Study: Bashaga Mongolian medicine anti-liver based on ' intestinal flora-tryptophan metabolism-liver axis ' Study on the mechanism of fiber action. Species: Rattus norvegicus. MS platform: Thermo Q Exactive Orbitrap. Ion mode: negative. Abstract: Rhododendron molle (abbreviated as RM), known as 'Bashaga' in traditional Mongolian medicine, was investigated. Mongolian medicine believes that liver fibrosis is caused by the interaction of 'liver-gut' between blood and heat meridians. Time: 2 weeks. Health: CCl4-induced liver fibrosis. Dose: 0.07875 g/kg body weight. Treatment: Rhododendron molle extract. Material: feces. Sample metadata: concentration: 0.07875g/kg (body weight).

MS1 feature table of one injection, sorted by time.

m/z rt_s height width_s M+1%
297.1529 600 3.2e5 38 -
441.2317 600 2.9e5 17 28
594.3775 600 2.3e5 11 -
495.2708 600 1.0e5 8 -
547.3249 600 7.0e4 8 -
605.4782 600 5.5e4 36 52
611.4886 600 5.0e4 11 -
533.2569 600 4.1e4 15 -
225.1491 600 3.9e4 45 -
211.9139 600 3.5e4 26 -
297.2434 602 3.0e5 13 21
471.3478 602 1.3e5 15 -
564.3144 602 1.3e5 8 -
427.2965 602 1.2e5 6 -
521.3838 602 4.3e4 28 -
600.5200 602 3.2e4 15 -
117.0181 602 3.0e4 30 -
123.0075 602 2.9e4 26 -
455.3168 604 4.8e5 8 -
401.1425 604 4.1e5 8 33
453.1952 604 3.3e5 6 37
471.3107 604 2.9e5 8 38
209.9184 604 8.3e4 77 -
523.3058 604 6.9e4 8 -
674.5437 604 4.5e4 23 -
191.1070 604 4.5e4 49 -
174.8630 604 4.4e4 26 -
714.4700 604 4.1e4 47 -
277.9065 604 3.4e4 19 -
190.0140 604 3.3e4 19 -
547.3488 607 5.6e5 11 28
132.9223 607 4.2e5 53 -
564.3387 607 9.8e4 6 -
298.1563 607 5.1e4 28 -
189.8503 607 4.9e4 28 -
413.8814 607 3.7e4 26 -
208.8244 607 3.1e4 36 -
140.9794 607 2.8e4 15 -
192.9281 609 1.4e5 75 -
328.9038 609 9.3e4 30 -
